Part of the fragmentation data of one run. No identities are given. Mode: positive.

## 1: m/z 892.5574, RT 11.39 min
peakList <- data.frame(mz = c(700.876, 637.026, 631.058, 430.760, 403.292, 401.295, 303.330, 292.228, 185.160, 183.162, 147.186, 74.097),
  i = c(5, 4, 4, 4, 16, 24, 7, 9, 19, 100, 16, 77))

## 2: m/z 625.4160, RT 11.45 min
peakList <- data.frame(mz = c(407.249, 303.334, 185.159, 183.162, 74.097, 70.914),
  i = c(5, 4, 40, 25, 100, 4))

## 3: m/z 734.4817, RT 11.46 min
peakList <- data.frame(mz = c(581.244, 353.949, 303.349, 303.314, 196.975, 185.159, 184.167, 183.162, 147.185, 74.097),
  i = c(5, 4, 7, 5, 4, 48, 4, 55, 10, 100))

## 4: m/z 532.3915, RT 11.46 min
peakList <- data.frame(mz = c(218.186, 74.097, 57.071),
  i = c(15, 100, 11))

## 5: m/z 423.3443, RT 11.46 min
peakList <- data.frame(mz = c(423.344, 338.202, 224.242, 80.948, 74.097),
  i = c(100, 5, 4, 6, 13))

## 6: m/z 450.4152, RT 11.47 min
peakList <- data.frame(mz = c(219.005, 80.948, 74.097, 57.071),
  i = c(19, 4, 100, 10))

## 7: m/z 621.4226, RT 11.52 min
peakList <- data.frame(mz = c(371.258, 303.328, 218.069, 218.044, 189.197, 185.159, 183.162, 147.186, 107.903, 92.934, 74.097),
  i = c(5, 8, 26, 9, 4, 12, 41, 8, 4, 5, 100))

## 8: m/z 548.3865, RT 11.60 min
peakList <- data.frame(mz = c(447.962, 393.732, 303.328, 239.063, 237.972, 219.045, 219.019, 113.150, 74.097, 57.071),
  i = c(7, 7, 9, 7, 6, 13, 22, 6, 100, 9))

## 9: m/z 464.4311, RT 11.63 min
peakList <- data.frame(mz = c(408.214, 357.146, 206.842, 123.849, 112.046, 74.097, 57.071),
  i = c(6, 8, 5, 6, 5, 100, 13))

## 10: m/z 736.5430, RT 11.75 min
peakList <- data.frame(mz = c(495.264, 439.200, 357.146, 74.097, 57.071),
  i = c(11, 6, 6, 100, 17))

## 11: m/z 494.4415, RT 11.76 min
peakList <- data.frame(mz = c(474.149, 303.343, 74.097, 67.932, 57.071),
  i = c(6, 6, 100, 4, 9))

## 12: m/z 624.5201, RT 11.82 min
peakList <- data.frame(mz = c(226.951, 218.882, 218.856, 216.923, 158.965, 90.977, 80.948, 74.097, 57.071),
  i = c(4, 5, 10, 4, 4, 7, 6, 100, 14))

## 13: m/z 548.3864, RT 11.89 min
peakList <- data.frame(mz = c(303.337, 217.171, 217.145, 90.977, 74.097, 57.071),
  i = c(5, 23, 7, 6, 100, 11))

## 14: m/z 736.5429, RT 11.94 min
peakList <- data.frame(mz = c(551.331, 495.266, 439.204, 383.141, 74.097, 57.071),
  i = c(5, 11, 6, 5, 100, 14))

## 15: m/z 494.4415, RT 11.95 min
peakList <- data.frame(mz = c(414.328, 358.151, 303.353, 303.317, 74.097, 57.071, 53.022),
  i = c(5, 9, 6, 10, 100, 10, 4))

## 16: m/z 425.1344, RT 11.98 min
peakList <- data.frame(mz = c(398.170, 357.147, 221.898, 144.949, 122.858),
  i = c(7, 100, 12, 5, 6))

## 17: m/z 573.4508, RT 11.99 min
peakList <- data.frame(mz = c(478.532, 303.342, 294.926, 219.174, 218.065, 217.147, 189.077, 74.097, 57.071),
  i = c(5, 7, 5, 15, 28, 5, 5, 100, 8))

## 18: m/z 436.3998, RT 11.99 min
peakList <- data.frame(mz = c(327.295, 309.699, 217.773, 217.746, 94.964, 77.955, 74.097, 57.071),
  i = c(7, 6, 13, 28, 5, 5, 100, 10))

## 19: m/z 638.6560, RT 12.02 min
peakList <- data.frame(mz = c(565.570, 435.064, 327.336, 310.310, 309.326, 303.331, 299.304, 282.279, 281.295, 108.008, 74.097),
  i = c(9, 6, 23, 100, 27, 11, 23, 99, 30, 6, 45))

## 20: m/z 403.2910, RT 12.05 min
peakList <- data.frame(mz = c(185.159, 183.162, 143.903, 129.987, 90.977, 82.945, 80.948, 74.097),
  i = c(5, 9, 5, 7, 8, 12, 17, 100))

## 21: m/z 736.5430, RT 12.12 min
peakList <- data.frame(mz = c(511.162, 495.268, 468.251, 357.147, 303.328, 266.205, 173.223, 142.977, 74.097, 57.071),
  i = c(5, 11, 6, 11, 10, 6, 5, 6, 100, 16))

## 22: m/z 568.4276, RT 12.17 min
peakList <- data.frame(mz = c(506.162, 303.329, 217.190, 217.162, 158.964, 90.977, 74.097),
  i = c(4, 9, 14, 22, 6, 10, 100))

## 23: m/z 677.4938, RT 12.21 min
peakList <- data.frame(mz = c(634.513, 517.612, 398.841, 357.147, 303.323, 217.998, 74.097, 57.071),
  i = c(5, 5, 5, 13, 8, 38, 100, 6))

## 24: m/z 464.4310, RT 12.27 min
peakList <- data.frame(mz = c(402.041, 357.146, 303.316, 217.178, 190.049, 90.978, 74.097, 57.071),
  i = c(4, 13, 7, 32, 4, 6, 100, 10))

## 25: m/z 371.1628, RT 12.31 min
peakList <- data.frame(mz = c(371.163, 303.340, 157.912, 74.097),
  i = c(100, 10, 5, 13))

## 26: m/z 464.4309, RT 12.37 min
peakList <- data.frame(mz = c(357.147, 303.319, 217.035, 217.010, 74.097, 57.071),
  i = c(17, 8, 34, 9, 100, 8))

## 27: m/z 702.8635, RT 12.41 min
peakList <- data.frame(mz = c(693.552, 371.161, 303.330, 226.952, 226.928, 161.970, 158.964, 129.987, 90.977, 74.097),
  i = c(7, 6, 6, 100, 7, 6, 64, 10, 68, 6))

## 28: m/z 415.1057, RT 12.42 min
peakList <- data.frame(mz = c(396.221, 364.659, 357.147, 193.962, 90.977, 82.945, 80.948, 74.097),
  i = c(6, 5, 100, 5, 6, 15, 16, 5))

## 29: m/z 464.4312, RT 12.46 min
peakList <- data.frame(mz = c(357.146, 303.347, 303.314, 217.023, 143.174, 141.932, 74.097, 57.071),
  i = c(18, 7, 6, 37, 5, 4, 100, 12))

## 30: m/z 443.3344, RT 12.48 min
peakList <- data.frame(mz = c(443.335, 217.998, 217.972, 136.023, 119.057, 90.977),
  i = c(100, 16, 13, 4, 5, 5))

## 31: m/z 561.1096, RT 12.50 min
peakList <- data.frame(mz = c(535.368, 357.147, 331.067, 303.346, 303.313, 254.725, 217.185, 169.921, 136.014, 60.959),
  i = c(6, 100, 5, 8, 8, 5, 42, 5, 6, 5))

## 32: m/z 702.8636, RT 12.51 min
peakList <- data.frame(mz = c(371.161, 362.925, 303.316, 294.939, 226.952, 158.964, 129.988, 116.031, 90.977),
  i = c(7, 6, 7, 6, 100, 64, 7, 5, 63))

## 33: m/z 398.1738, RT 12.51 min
peakList <- data.frame(mz = c(357.147, 301.686, 220.826, 220.776, 209.113, 111.060, 99.095, 74.097, 59.022, 52.062),
  i = c(100, 6, 7, 20, 6, 6, 6, 12, 5, 6))

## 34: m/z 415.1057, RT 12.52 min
peakList <- data.frame(mz = c(359.158, 357.147, 287.884, 207.955, 102.955, 82.945, 80.948, 74.097, 63.898),
  i = c(7, 100, 6, 6, 6, 9, 25, 7, 6))

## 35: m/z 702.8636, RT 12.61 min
peakList <- data.frame(mz = c(543.774, 371.163, 362.927, 303.333, 265.963, 226.951, 217.037, 217.011, 158.964, 118.884, 90.977, 89.060),
  i = c(4, 9, 7, 12, 6, 100, 36, 8, 60, 5, 73, 5))

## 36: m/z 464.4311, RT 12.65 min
peakList <- data.frame(mz = c(371.312, 357.145, 299.927, 225.040, 85.113, 74.097),
  i = c(6, 26, 5, 10, 5, 100))

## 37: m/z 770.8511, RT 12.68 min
peakList <- data.frame(mz = c(544.013, 442.866, 371.162, 362.924, 305.360, 303.337, 303.301, 226.952, 217.096, 158.964, 129.988, 90.977, 74.097),
  i = c(6, 7, 11, 6, 6, 19, 7, 100, 5, 49, 8, 52, 6))

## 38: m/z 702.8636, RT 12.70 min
peakList <- data.frame(mz = c(375.176, 362.929, 303.352, 303.316, 226.951, 217.040, 217.013, 158.964, 129.988, 90.977, 61.086),
  i = c(4, 7, 5, 8, 100, 23, 13, 54, 7, 69, 4))

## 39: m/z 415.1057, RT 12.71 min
peakList <- data.frame(mz = c(366.732, 357.147, 314.084, 176.843, 82.946, 80.948, 76.882, 69.096, 62.018),
  i = c(7, 100, 6, 5, 10, 19, 5, 6, 5))

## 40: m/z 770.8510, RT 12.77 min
peakList <- data.frame(mz = c(714.220, 607.880, 371.161, 362.925, 303.345, 303.314, 256.934, 226.951, 158.964, 133.831, 90.977),
  i = c(5, 6, 10, 9, 8, 6, 5, 100, 54, 5, 54))

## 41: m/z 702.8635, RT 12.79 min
peakList <- data.frame(mz = c(550.044, 371.164, 362.927, 226.952, 226.928, 158.964, 90.977),
  i = c(4, 6, 8, 100, 8, 60, 67))

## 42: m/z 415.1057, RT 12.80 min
peakList <- data.frame(mz = c(357.147, 357.097, 303.338, 82.945, 80.948, 73.029),
  i = c(100, 6, 14, 13, 30, 7))

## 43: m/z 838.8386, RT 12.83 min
peakList <- data.frame(mz = c(712.810, 362.927, 310.768, 308.905, 294.939, 226.951, 158.964, 143.085, 90.977, 74.097),
  i = c(7, 17, 6, 6, 7, 100, 46, 6, 33, 11))

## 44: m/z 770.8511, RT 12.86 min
peakList <- data.frame(mz = c(724.026, 371.162, 362.925, 303.345, 303.310, 294.934, 266.932, 226.951, 226.928, 218.012, 217.986, 158.964, 115.967, 90.977, 74.097),
  i = c(6, 13, 10, 6, 6, 5, 5, 100, 7, 21, 10, 59, 4, 57, 8))

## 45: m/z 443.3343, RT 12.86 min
peakList <- data.frame(mz = c(443.334, 391.119, 343.153, 335.740, 333.654, 303.331, 217.021, 200.152, 166.076, 143.856, 120.898, 80.948, 74.097, 65.903),
  i = c(100, 5, 6, 5, 6, 10, 55, 6, 5, 5, 5, 6, 8, 5))

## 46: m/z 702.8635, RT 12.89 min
peakList <- data.frame(mz = c(371.161, 362.926, 303.326, 226.952, 217.040, 217.014, 158.964, 129.987, 90.977, 89.060),
  i = c(8, 6, 8, 100, 21, 9, 69, 4, 72, 5))

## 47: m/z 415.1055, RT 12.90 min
peakList <- data.frame(mz = c(357.147, 308.342, 82.945, 80.948),
  i = c(100, 6, 7, 26))

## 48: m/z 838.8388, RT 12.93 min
peakList <- data.frame(mz = c(488.900, 374.895, 362.927, 308.168, 296.019, 294.937, 226.951, 225.205, 158.964, 129.987, 90.977, 74.079),
  i = c(7, 6, 16, 5, 6, 9, 100, 6, 50, 6, 44, 6))

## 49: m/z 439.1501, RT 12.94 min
peakList <- data.frame(mz = c(371.163, 303.324, 216.974, 216.947),
  i = c(100, 6, 15, 14))

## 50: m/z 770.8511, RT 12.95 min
peakList <- data.frame(mz = c(371.160, 362.925, 278.194, 226.952, 158.964, 90.977),
  i = c(6, 13, 4, 100, 55, 63))

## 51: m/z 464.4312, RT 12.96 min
peakList <- data.frame(mz = c(422.674, 357.146, 303.328, 229.894, 217.018, 205.002, 90.977, 74.097, 57.071),
  i = c(6, 20, 13, 6, 61, 7, 8, 100, 9))

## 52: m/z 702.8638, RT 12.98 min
peakList <- data.frame(mz = c(371.163, 362.925, 303.339, 226.977, 226.952, 158.964, 129.987, 90.977),
  i = c(5, 6, 7, 5, 100, 56, 6, 68))

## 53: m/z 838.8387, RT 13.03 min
peakList <- data.frame(mz = c(759.918, 430.913, 362.925, 294.942, 226.952, 158.964, 90.977, 90.971, 74.097, 71.065),
  i = c(7, 10, 17, 6, 100, 41, 43, 7, 8, 5))

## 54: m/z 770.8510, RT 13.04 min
peakList <- data.frame(mz = c(579.325, 502.896, 371.161, 362.926, 303.336, 226.951, 158.964, 129.987, 90.977, 74.097),
  i = c(4, 4, 8, 11, 6, 100, 56, 5, 61, 7))

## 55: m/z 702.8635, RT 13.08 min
peakList <- data.frame(mz = c(371.163, 303.325, 226.951, 158.964, 129.987, 90.977),
  i = c(6, 7, 100, 57, 6, 70))

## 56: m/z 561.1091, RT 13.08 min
peakList <- data.frame(mz = c(536.255, 425.129, 398.179, 388.402, 357.147, 203.964, 74.097, 61.045),
  i = c(5, 6, 7, 4, 100, 4, 7, 4))

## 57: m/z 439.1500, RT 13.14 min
peakList <- data.frame(mz = c(412.189, 371.163, 303.342, 216.980, 216.953),
  i = c(6, 100, 4, 10, 13))

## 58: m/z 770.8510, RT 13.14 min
peakList <- data.frame(mz = c(371.163, 362.926, 226.952, 220.793, 220.769, 158.964, 90.977),
  i = c(10, 8, 100, 6, 7, 57, 63))

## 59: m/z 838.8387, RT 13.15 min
peakList <- data.frame(mz = c(628.464, 371.159, 362.928, 314.171, 303.338, 226.952, 226.927, 210.237, 206.183, 158.964, 129.988, 90.977),
  i = c(5, 6, 17, 5, 9, 100, 7, 5, 5, 57, 8, 47))

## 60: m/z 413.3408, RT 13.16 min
peakList <- data.frame(mz = c(372.164, 218.919, 217.988, 156.828, 90.977, 82.945, 80.948, 74.097, 57.071),
  i = c(13, 5, 17, 4, 11, 15, 14, 100, 6))

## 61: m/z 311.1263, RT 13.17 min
peakList <- data.frame(mz = c(311.127, 303.358, 303.321, 286.151, 184.887, 142.939, 139.102),
  i = c(55, 6, 14, 5, 6, 100, 7))

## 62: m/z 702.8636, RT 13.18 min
peakList <- data.frame(mz = c(371.162, 362.924, 303.352, 303.312, 294.939, 226.951, 158.964, 90.977),
  i = c(6, 5, 4, 4, 4, 100, 55, 62))

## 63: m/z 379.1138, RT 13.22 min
peakList <- data.frame(mz = c(311.126, 219.265, 142.939, 90.977),
  i = c(100, 17, 64, 5))

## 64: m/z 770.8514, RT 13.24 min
peakList <- data.frame(mz = c(372.408, 371.162, 362.925, 307.133, 227.210, 226.952, 210.185, 158.964, 134.056, 129.987, 90.977),
  i = c(4, 7, 11, 4, 5, 100, 7, 56, 4, 4, 58))

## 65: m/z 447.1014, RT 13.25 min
peakList <- data.frame(mz = c(352.153, 311.126, 303.327, 142.939, 90.977),
  i = c(4, 100, 5, 36, 9))

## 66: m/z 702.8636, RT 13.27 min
peakList <- data.frame(mz = c(371.163, 362.929, 226.951, 158.964, 90.977),
  i = c(7, 4, 100, 68, 71))

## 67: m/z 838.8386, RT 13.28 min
peakList <- data.frame(mz = c(635.594, 453.911, 362.926, 303.329, 294.939, 226.952, 188.935, 184.175, 158.964, 153.162, 90.977, 74.097),
  i = c(5, 5, 12, 6, 7, 100, 4, 4, 43, 4, 38, 8))

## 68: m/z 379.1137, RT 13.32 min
peakList <- data.frame(mz = c(352.153, 311.126, 303.324, 142.938, 90.977),
  i = c(6, 100, 6, 57, 6))

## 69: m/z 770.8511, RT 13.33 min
peakList <- data.frame(mz = c(371.164, 362.926, 303.333, 294.939, 226.952, 210.185, 158.964, 129.988, 90.977),
  i = c(8, 11, 6, 4, 100, 12, 54, 6, 67))

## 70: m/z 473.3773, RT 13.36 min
peakList <- data.frame(mz = c(303.327, 216.942, 216.916, 74.097, 57.071),
  i = c(7, 16, 8, 100, 7))

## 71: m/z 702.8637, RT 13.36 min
peakList <- data.frame(mz = c(371.164, 303.332, 226.977, 226.951, 158.964, 90.977),
  i = c(5, 8, 5, 100, 59, 68))

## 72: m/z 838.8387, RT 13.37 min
peakList <- data.frame(mz = c(362.925, 303.323, 226.951, 158.964, 90.977),
  i = c(17, 10, 100, 52, 45))

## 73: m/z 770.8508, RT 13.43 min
peakList <- data.frame(mz = c(371.160, 362.925, 294.938, 226.951, 223.889, 158.964, 90.977),
  i = c(7, 10, 6, 100, 5, 57, 63))

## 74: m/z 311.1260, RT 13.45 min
peakList <- data.frame(mz = c(311.126, 217.759, 142.939),
  i = c(44, 13, 100))

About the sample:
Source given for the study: environmental samples
Mass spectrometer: Q Exactive
Preparation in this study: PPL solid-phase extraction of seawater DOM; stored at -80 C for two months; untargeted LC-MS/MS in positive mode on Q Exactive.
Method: LC-MS/MS positive mode, Q Exactive
Setting: CTD cast seawater
Material: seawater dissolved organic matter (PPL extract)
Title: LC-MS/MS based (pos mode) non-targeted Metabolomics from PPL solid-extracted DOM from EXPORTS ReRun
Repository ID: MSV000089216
